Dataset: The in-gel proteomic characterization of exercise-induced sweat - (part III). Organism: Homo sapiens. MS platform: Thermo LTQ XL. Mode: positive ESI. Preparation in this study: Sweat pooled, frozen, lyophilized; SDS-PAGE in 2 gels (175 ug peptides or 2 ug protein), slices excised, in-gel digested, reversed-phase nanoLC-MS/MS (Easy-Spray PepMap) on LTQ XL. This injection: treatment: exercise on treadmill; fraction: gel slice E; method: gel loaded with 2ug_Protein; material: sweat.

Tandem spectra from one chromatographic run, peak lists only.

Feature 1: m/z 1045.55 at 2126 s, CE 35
> 404.23 25
> 500.08 10
> 505.36 44
> 518.40 10
> 631.34 13
> 663.32 28
> 668.36 68
> 681.35 57
> 699.30 15
> 750.36 26
> 766.41 10
> 768.49 11
> 776.43 34
> 781.53 30
> 794.41 83
> 812.47 18
> 863.38 21
> 881.52 38
> 899.53 12
> 1001.56 39
> 1009.54 20
> 1027.59 100

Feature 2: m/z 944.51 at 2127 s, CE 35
> 404.32 23
> 435.17 13
> 503.27 11
> 505.36 44
> 530.37 11
> 548.27 14
> 553.25 17
> 580.34 25
> 598.29 27
> 649.34 19
> 650.43 14
> 666.40 22
> 667.53 19
> 668.43 91
> 683.37 22
> 693.35 72
> 711.33 30
> 762.41 13
> 780.38 41
> 798.40 13
> 908.53 19
> 926.50 100

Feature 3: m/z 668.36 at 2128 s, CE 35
> 234.14 20
> 247.06 8
> 304.06 30
> 322.08 15
> 328.05 9
> 373.15 15
> 390.16 8
> 391.08 15
> 404.29 39
> 407.34 35
> 435.24 18
> 476.18 12
> 486.17 9
> 494.34 8
> 504.23 26
> 505.37 12
> 522.35 21
> 589.43 9
> 615.35 11
> 632.41 32
> 633.45 12
> 650.36 100

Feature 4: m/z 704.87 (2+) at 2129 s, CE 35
> 346.11 7
> 404.35 17
> 447.11 22
> 465.18 16
> 505.39 21
> 560.31 7
> 570.92 16
> 592.38 12
> 610.32 20
> 628.17 14
> 668.44 83
> 686.99 26
> 695.93 17
> 723.33 21
> 741.29 15
> 781.47 97
> 944.56 100
> 987.46 9
> 1045.55 67
> 1157.47 12
> 1158.59 32
> 1175.52 8

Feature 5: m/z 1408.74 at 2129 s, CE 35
> 505.40 15
> 560.28 11
> 668.43 47
> 678.32 8
> 723.26 17
> 781.52 16
> 863.33 16
> 881.57 12
> 886.33 8
> 944.60 12
> 994.46 14
> 1026.50 14
> 1044.53 22
> 1045.62 13
> 1139.51 12
> 1157.57 26
> 1175.64 9
> 1226.62 10
> 1244.57 19
> 1364.81 9
> 1372.79 16
> 1390.69 100

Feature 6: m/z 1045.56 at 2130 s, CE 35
> 404.26 31
> 505.46 49
> 518.20 12
> 631.31 16
> 663.31 32
> 668.41 73
> 681.32 58
> 699.36 19
> 749.61 15
> 750.44 25
> 766.37 12
> 768.42 14
> 776.44 37
> 781.46 46
> 794.34 89
> 812.48 19
> 863.40 24
> 881.41 40
> 1001.63 38
> 1009.69 19
> 1026.91 22
> 1027.64 100

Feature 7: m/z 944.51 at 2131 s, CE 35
> 404.40 26
> 417.11 12
> 503.45 12
> 505.39 47
> 548.33 13
> 553.23 17
> 580.30 25
> 598.30 28
> 649.27 24
> 650.41 15
> 665.60 12
> 666.41 18
> 667.43 25
> 668.36 98
> 683.51 23
> 693.42 74
> 711.36 27
> 762.45 13
> 780.39 48
> 798.63 12
> 908.54 20
> 926.51 100

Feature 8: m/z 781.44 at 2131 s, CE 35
> 345.12 9
> 390.26 15
> 404.22 26
> 407.16 19
> 417.17 11
> 435.23 22
> 485.55 10
> 486.18 30
> 487.29 15
> 502.37 19
> 503.35 21
> 504.23 14
> 505.38 100
> 520.26 28
> 530.34 36
> 548.33 24
> 599.29 18
> 617.35 41
> 635.36 12
> 668.55 19
> 745.50 25
> 763.39 99

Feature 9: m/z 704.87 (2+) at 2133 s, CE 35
> 346.08 9
> 404.29 17
> 447.20 16
> 465.17 15
> 505.45 24
> 570.88 15
> 592.14 15
> 610.27 22
> 628.23 15
> 668.37 83
> 686.97 28
> 695.97 16
> 723.25 21
> 741.40 12
> 781.45 100
> 886.31 8
> 944.53 98
> 987.46 9
> 1045.60 62
> 1157.52 11
> 1158.65 35
> 1175.51 10

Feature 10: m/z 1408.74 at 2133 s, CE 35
> 505.40 15
> 560.18 12
> 667.88 15
> 668.53 34
> 723.30 18
> 781.47 22
> 863.32 22
> 881.47 14
> 944.58 13
> 994.57 12
> 1026.57 14
> 1044.52 21
> 1045.57 12
> 1139.52 16
> 1157.59 25
> 1158.82 10
> 1175.61 10
> 1226.55 10
> 1244.66 19
> 1364.70 10
> 1372.76 16
> 1390.67 100

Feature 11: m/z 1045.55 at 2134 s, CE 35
> 404.31 26
> 505.34 40
> 518.27 11
> 631.33 13
> 650.50 9
> 663.27 25
> 668.41 62
> 681.34 54
> 699.32 16
> 749.32 11
> 750.36 23
> 768.55 9
> 776.41 33
> 781.40 34
> 794.42 73
> 812.44 16
> 863.44 23
> 881.60 29
> 899.49 9
> 1001.53 36
> 1009.45 19
> 1027.55 100

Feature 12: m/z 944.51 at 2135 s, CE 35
> 404.22 25
> 417.21 12
> 503.35 12
> 505.36 50
> 530.25 12
> 548.35 13
> 553.37 17
> 580.32 25
> 598.22 26
> 649.31 22
> 650.35 14
> 666.37 20
> 667.35 17
> 668.41 100
> 683.36 23
> 693.40 74
> 711.29 25
> 762.38 14
> 780.37 44
> 798.52 13
> 908.54 19
> 926.50 94

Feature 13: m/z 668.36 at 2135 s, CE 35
> 234.31 21
> 247.04 8
> 304.13 30
> 321.95 14
> 328.08 8
> 372.98 13
> 390.39 10
> 391.13 12
> 404.28 38
> 407.21 34
> 435.12 17
> 476.23 10
> 486.15 9
> 494.25 7
> 504.23 32
> 505.32 10
> 522.30 20
> 589.44 11
> 615.35 12
> 632.44 28
> 633.42 9
> 650.32 100

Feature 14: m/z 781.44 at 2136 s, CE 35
> 385.15 10
> 390.21 17
> 404.18 29
> 407.15 21
> 417.13 11
> 435.13 27
> 486.24 35
> 487.31 16
> 502.39 21
> 503.30 22
> 504.20 18
> 505.36 100
> 520.22 31
> 530.34 33
> 548.21 30
> 599.33 17
> 617.30 41
> 635.37 13
> 668.50 17
> 745.44 31
> 762.90 22
> 763.52 97

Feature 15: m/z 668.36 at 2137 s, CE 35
> 234.21 22
> 304.04 28
> 321.95 14
> 328.11 9
> 373.07 12
> 390.34 9
> 391.24 12
> 404.30 34
> 407.18 36
> 435.16 14
> 476.23 9
> 486.26 8
> 494.28 8
> 504.27 28
> 505.42 11
> 522.22 19
> 589.49 10
> 615.36 12
> 624.53 8
> 632.39 30
> 633.37 13
> 650.41 100

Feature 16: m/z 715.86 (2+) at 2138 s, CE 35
> 527.32 17
> 591.06 68
> 634.45 48
> 684.90 16
> 690.55 40
> 693.84 45
> 697.89 24
> 698.61 19
> 707.11 100
> 803.50 55
> 804.52 16
> 966.66 84
> 967.68 25
> 1067.57 91
> 1068.62 32
> 1180.74 33
> 1181.72 14
> 1197.66 33
> 1198.71 14
> 1267.70 14
> 1284.74 29
> 1302.74 14

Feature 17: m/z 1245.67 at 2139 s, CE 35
> 404.14 13
> 505.38 31
> 560.24 21
> 668.49 63
> 700.26 12
> 723.26 18
> 781.52 21
> 794.33 15
> 845.37 14
> 863.43 45
> 881.38 48
> 899.42 12
> 944.53 17
> 976.51 26
> 994.48 55
> 1012.52 14
> 1045.53 27
> 1063.63 13
> 1081.59 31
> 1209.77 20
> 1226.98 17
> 1227.67 100

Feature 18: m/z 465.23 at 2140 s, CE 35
> 215.11 17
> 233.10 4
> 251.12 5
> 265.09 2
> 284.14 4
> 301.27 3
> 302.18 10
> 334.14 2
> 346.14 22
> 364.17 2
> 400.27 2
> 402.27 3
> 419.24 6
> 420.23 6
> 421.16 3
> 429.21 7
> 437.21 15
> 446.54 11
> 447.19 100

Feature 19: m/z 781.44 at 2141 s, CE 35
> 347.25 10
> 390.21 17
> 404.27 31
> 407.10 19
> 417.19 11
> 435.10 29
> 486.22 41
> 487.34 14
> 502.30 21
> 503.30 23
> 504.18 19
> 505.38 92
> 520.27 30
> 530.29 35
> 548.40 25
> 599.39 18
> 617.36 43
> 635.29 14
> 668.39 23
> 745.42 30
> 762.84 14
> 763.57 100

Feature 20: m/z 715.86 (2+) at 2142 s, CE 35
> 590.86 50
> 591.53 22
> 634.41 55
> 685.05 19
> 690.46 52
> 693.85 41
> 698.17 47
> 706.88 85
> 707.57 29
> 803.54 60
> 804.59 16
> 966.62 84
> 967.64 36
> 1067.55 100
> 1068.63 31
> 1180.67 35
> 1181.81 17
> 1197.65 41
> 1267.84 19
> 1284.66 29
> 1285.62 16
> 1302.69 26

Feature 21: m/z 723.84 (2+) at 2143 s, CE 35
> 560.07 4
> 593.33 6
> 607.50 10
> 616.23 11
> 620.06 4
> 628.91 10
> 637.99 19
> 641.92 6
> 645.06 4
> 651.06 45
> 660.02 100
> 680.15 8
> 683.92 4
> 686.92 4
> 693.08 35
> 700.14 6
> 702.07 100
> 705.52 9
> 706.32 33
> 709.04 12
> 714.93 45
> 715.59 13

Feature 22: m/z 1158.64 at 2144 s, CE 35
> 404.30 16
> 505.41 30
> 631.36 13
> 663.31 13
> 668.36 46
> 681.38 15
> 744.45 12
> 776.47 25
> 781.58 16
> 794.30 60
> 812.43 14
> 863.46 17
> 881.52 14
> 889.50 22
> 907.52 58
> 925.46 17
> 944.60 20
> 976.53 16
> 994.52 32
> 1122.61 19
> 1139.91 14
> 1140.65 100

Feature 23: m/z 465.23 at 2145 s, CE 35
> 215.10 16
> 233.09 4
> 251.10 5
> 265.11 2
> 284.29 3
> 301.35 3
> 302.27 8
> 312.18 2
> 346.18 18
> 352.14 2
> 364.21 2
> 402.27 3
> 419.18 5
> 420.21 6
> 421.25 3
> 429.15 7
> 437.21 14
> 447.12 100

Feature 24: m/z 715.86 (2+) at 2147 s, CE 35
> 590.89 59
> 634.35 40
> 672.23 17
> 690.46 51
> 691.49 17
> 693.90 73
> 697.84 26
> 698.53 27
> 706.45 23
> 707.15 91
> 803.49 53
> 966.59 90
> 967.72 36
> 1067.59 100
> 1068.65 35
> 1180.66 32
> 1181.65 20
> 1197.69 40
> 1198.68 17
> 1267.74 21
> 1284.71 34
> 1302.69 23

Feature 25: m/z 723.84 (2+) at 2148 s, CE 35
> 560.21 3
> 593.59 10
> 607.40 8
> 615.98 4
> 616.64 6
> 629.20 9
> 638.01 20
> 641.94 8
> 650.81 30
> 651.46 14
> 660.04 97
> 679.98 9
> 686.92 4
> 693.14 40
> 699.96 3
> 700.62 4
> 702.11 100
> 705.78 22
> 706.51 16
> 709.12 11
> 715.08 55
> 916.35 3

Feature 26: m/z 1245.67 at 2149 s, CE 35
> 404.27 12
> 505.39 30
> 560.33 17
> 668.50 69
> 723.35 14
> 781.53 19
> 794.39 12
> 806.32 15
> 845.39 16
> 863.37 55
> 881.45 42
> 899.42 16
> 944.56 18
> 976.50 29
> 994.58 55
> 1012.58 15
> 1045.59 28
> 1063.63 18
> 1081.51 30
> 1209.63 18
> 1227.11 24
> 1227.79 100

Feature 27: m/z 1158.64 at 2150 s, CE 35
> 404.22 14
> 505.48 25
> 631.28 12
> 663.20 11
> 668.53 38
> 681.26 14
> 744.37 9
> 776.44 24
> 781.54 15
> 794.35 51
> 812.49 11
> 863.56 16
> 881.47 11
> 889.48 20
> 907.44 51
> 925.65 12
> 944.52 16
> 976.56 12
> 994.53 26
> 1114.81 10
> 1122.64 16
> 1140.59 100

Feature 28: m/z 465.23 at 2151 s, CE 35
> 215.12 16
> 233.06 4
> 250.99 5
> 265.14 3
> 284.18 4
> 301.09 3
> 302.13 9
> 312.23 2
> 346.13 18
> 364.01 3
> 400.26 2
> 402.17 5
> 419.07 8
> 420.15 6
> 421.19 3
> 429.20 7
> 437.24 17
> 446.52 15
> 447.14 100

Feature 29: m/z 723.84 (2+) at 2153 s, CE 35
> 560.13 4
> 593.56 9
> 607.28 7
> 616.24 10
> 628.81 10
> 638.06 16
> 642.14 8
> 651.02 51
> 659.87 83
> 660.56 12
> 679.94 9
> 684.00 4
> 686.86 4
> 692.93 31
> 693.56 9
> 699.92 3
> 700.73 3
> 702.05 100
> 705.57 13
> 706.18 26
> 708.96 11
> 715.14 60

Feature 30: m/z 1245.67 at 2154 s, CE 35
> 404.30 12
> 447.06 10
> 505.35 27
> 560.09 17
> 668.47 55
> 723.37 12
> 750.35 10
> 781.49 22
> 845.54 10
> 863.40 42
> 881.41 44
> 899.42 13
> 944.55 10
> 976.44 27
> 994.52 46
> 1012.62 13
> 1045.55 20
> 1063.53 13
> 1081.61 28
> 1201.79 10
> 1209.67 20
> 1227.62 100
